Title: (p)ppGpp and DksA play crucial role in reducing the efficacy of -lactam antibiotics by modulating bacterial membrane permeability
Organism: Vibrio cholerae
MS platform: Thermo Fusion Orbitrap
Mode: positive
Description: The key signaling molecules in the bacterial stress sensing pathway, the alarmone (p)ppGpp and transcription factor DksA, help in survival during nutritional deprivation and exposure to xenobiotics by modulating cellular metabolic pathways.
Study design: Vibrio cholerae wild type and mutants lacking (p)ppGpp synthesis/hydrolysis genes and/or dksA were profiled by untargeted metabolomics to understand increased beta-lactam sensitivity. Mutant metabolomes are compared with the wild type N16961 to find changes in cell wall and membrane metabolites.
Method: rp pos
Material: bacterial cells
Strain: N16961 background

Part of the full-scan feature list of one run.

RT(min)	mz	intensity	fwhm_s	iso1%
8.68	217.1199	2.8e4	9	-
8.68	144.1384	1.7e4	92	-
8.68	221.1168	9.7e3	16	-
8.68	305.2687	8.3e3	328	-
8.68	219.0276	7.5e3	51	-
8.68	241.1799	6.9e3	179	-
8.68	104.0788	6.9e3	44	-
8.68	144.9482	6.5e3	18	-
8.68	225.1850	5.7e3	19	-
8.68	242.2196	5.6e3	12	-
8.70	101.0962	4.2e4	44	-
8.70	236.1857	4.1e4	7	-
8.70	923.7117	2.5e4	5	-
8.70	923.9624	2.2e4	5	-
8.70	273.2425	1.8e4	133	-
8.70	251.1643	1.6e4	11	-
8.70	140.9525	1.4e4	159	-
8.70	159.9692	1.3e4	74	-
8.70	109.0761	9.7e3	254	-
8.70	88.9686	8.8e3	41	-
8.70	175.1329	8.7e3	310	-
8.70	70.9806	8.1e3	108	-
8.70	146.0812	6.3e3	19	-
8.70	192.0085	6.1e3	11	-
8.73	295.0854	4.0e4	7	-
8.73	205.9877	3.0e4	166	-
8.73	331.2092	2.1e4	7	-
8.73	309.2272	1.6e4	9	-
8.73	159.9823	1.4e4	69	-
8.73	131.9614	1.3e4	104	-
8.73	103.9782	1.3e4	156	-
8.73	123.0805	1.2e4	140	-
8.73	225.1481	8.7e3	11	-
8.73	359.2106	8.6e3	85	-
8.76	225.1098	4.3e4	9	-
8.76	317.1411	4.0e4	136	-
8.76	125.9863	1.9e4	122	-
8.76	231.1591	1.6e4	7	-
8.76	109.0649	1.3e4	41	-
8.76	203.1278	1.0e4	21	-
8.76	185.0804	9.8e3	23	-
8.76	117.1023	6.9e3	12	-
8.76	273.2061	6.0e3	16	-
8.79	207.1591	2.2e4	12	-
8.79	221.1171	1.3e4	11	-
8.79	335.1102	1.3e4	25	-
8.79	219.1015	7.1e3	25	-
8.79	217.2162	7.1e3	16	-
8.79	144.1020	5.8e3	14	-
8.82	239.1279	3.5e4	14	-
8.82	151.0754	2.3e4	12	-
8.82	183.1371	2.3e4	18	-
8.82	205.1201	2.0e4	16	-
8.82	285.1911	1.9e4	227	-
8.82	286.1650	1.7e4	7	-
8.82	256.1544	1.5e4	7	-
8.85	177.0910	3.3e4	7	-
8.85	291.1201	2.6e4	9	-
8.85	154.9557	1.6e4	111	-
8.85	127.9794	8.3e3	82	-
8.85	164.1046	7.6e3	30	-
8.85	212.0530	7.4e3	18	-
8.85	207.1016	7.1e3	27	-
8.85	138.0550	6.0e3	19	-
8.88	155.1067	4.3e4	18	-
8.88	293.1358	3.5e4	12	-
8.88	294.1701	3.3e4	9	-
8.88	214.0896	2.7e4	7	-
8.88	181.1223	1.9e4	34	-
8.88	263.0891	9.2e3	12	-
8.88	100.1122	8.9e3	163	-
8.88	307.1142	8.5e3	9	-
8.88	203.1642	6.3e3	19	-
8.88	156.9528	6.2e3	25	-
8.91	136.9896	2.9e4	115	-
8.91	177.0892	1.5e4	11	-
8.91	165.0910	1.4e4	112	-
8.91	263.1252	1.3e4	16	-
8.91	207.1366	1.2e4	35	-
8.91	265.1425	1.1e4	35	-
8.91	221.1171	1.0e4	14	-
8.91	117.9894	9.2e3	239	-
8.91	320.3160	8.8e3	20	-
8.91	191.1431	7.2e3	11	-
8.91	143.9969	7.0e3	37	-
8.94	87.0442	3.7e4	9	-
8.94	214.1802	3.5e4	9	-
8.94	401.1597	3.1e4	7	-
8.94	217.1435	8.3e3	21	-
8.94	287.1253	8.1e3	20	-
8.94	158.0125	8.0e3	101	-
8.94	365.1055	7.3e3	27	-
8.94	464.1437	6.3e3	14	-
8.97	441.1521	4.1e4	7	26
8.97	217.1199	2.7e4	7	-
8.97	277.1046	1.9e4	9	-
8.97	455.1314	1.7e4	7	-
8.97	225.1483	1.4e4	16	-
8.97	283.1179	1.3e4	7	-
8.97	257.0785	1.1e4	12	-
8.97	277.2651	1.1e4	218	-
8.97	468.1021	7.7e3	25	-
9.00	419.1701	2.4e4	7	-
9.00	275.1252	1.8e4	12	-
9.00	253.1438	1.5e4	16	-
9.00	315.1204	7.6e3	20	-
9.00	137.0295	6.0e3	14	-
9.03	189.0886	1.9e4	9	-
9.03	187.1329	1.8e4	23	-
9.03	307.1158	1.7e4	12	-
9.03	243.0992	1.1e4	27	-
9.03	186.2216	9.9e3	11	-
9.06	157.0836	3.5e4	42	-
9.06	184.0581	3.0e4	142	-
9.06	88.9911	1.1e4	142	-
9.06	235.1304	1.0e4	32	-
9.06	302.1599	1.0e4	11	-
9.06	203.0855	1.0e4	9	-
9.06	225.0886	9.8e3	14	-
9.06	199.1329	9.6e3	37	-
9.09	193.1224	3.5e4	27	-
9.09	179.1043	2.3e4	11	-
9.09	231.1002	1.7e4	20	-
9.09	191.1043	1.6e4	20	-
9.09	389.2511	1.3e4	7	-
9.09	197.1148	1.2e4	99	-
9.09	165.0911	1.1e4	20	-
9.09	134.0380	7.6e3	11	-
9.09	315.1569	7.3e3	11	-
9.09	172.9787	7.0e3	74	-
9.09	285.1098	7.0e3	18	-
9.12	441.2977	3.7e4	209	-
9.12	169.1223	3.6e4	57	-
9.12	163.1118	1.5e4	21	-
9.12	185.0809	9.9e3	25	-
9.15	163.0390	3.8e4	7	-
9.15	278.2690	2.7e4	370	-
9.15	181.0496	2.3e4	7	-
9.15	225.1485	2.3e4	12	-
9.15	302.1444	9.7e3	32	-
9.15	189.1271	8.1e3	20	-
9.15	247.2268	7.4e3	32	-
9.15	143.9591	6.8e3	12	-
9.15	218.0281	6.5e3	21	-
9.18	191.1642	4.4e4	9	-
9.18	279.1203	3.8e4	9	-
9.18	452.2774	3.4e4	11	-
9.18	284.2277	3.1e4	149	-
9.18	309.1309	1.8e4	11	-
9.18	288.1806	1.5e4	14	-
9.18	94.0653	1.5e4	105	-
9.18	142.0350	6.5e3	14	-
9.21	215.1043	1.9e4	14	-
9.21	442.3010	1.1e4	140	-
9.21	221.1174	7.8e3	14	-
9.24	243.1955	2.8e4	7	-
9.24	305.1360	2.7e4	12	-
9.24	69.0700	1.8e4	225	-
9.24	357.1472	1.1e4	25	-
9.24	355.0701	1.1e4	12	-
9.24	313.1989	8.9e3	35	-
9.24	81.0171	8.9e3	101	-
9.24	237.1826	8.8e3	142	-
9.24	413.2664	8.3e3	23	-
9.24	227.1643	8.0e3	50	-
9.27	150.1125	3.2e4	82	-
9.27	137.0962	1.5e4	11	-
9.27	299.1246	1.3e4	21	-
9.27	229.1799	1.1e4	25	-
9.27	403.1746	9.8e3	11	-
9.27	161.0961	9.0e3	44	-
9.29	135.0805	4.3e4	9	-
9.29	249.1487	4.0e4	14	-
9.29	151.1118	3.6e4	87	-
9.29	121.1013	2.4e4	9	-
9.29	185.0961	2.2e4	11	-
9.29	174.1277	1.5e4	7	-
9.29	241.1799	1.5e4	12	-
9.29	243.1355	1.4e4	11	-
9.29	201.1485	1.2e4	103	-
9.29	288.2251	7.9e3	326	-
9.29	255.1955	7.1e3	20	-
9.29	312.1967	6.4e3	16	-
9.32	245.1148	3.9e4	7	-
9.32	393.2976	2.7e4	16	-
9.32	205.1223	2.4e4	16	-
9.32	207.1378	1.3e4	41	-
9.32	105.0398	9.9e3	64	-
9.35	177.1274	3.8e4	9	-
9.35	504.3062	2.8e4	14	-
9.35	282.2792	1.0e4	87	-
9.35	175.9852	1.0e4	110	-
9.38	289.1410	4.3e4	7	-
9.41	167.1431	2.2e4	28	-
9.44	762.4985	3.3e4	7	-
9.44	147.1200	2.1e4	41	-
9.44	253.1800	1.3e4	14	-
9.47	214.2529	2.9e4	7	-
9.47	454.2928	2.0e4	7	-
9.47	183.1380	1.9e4	46	-
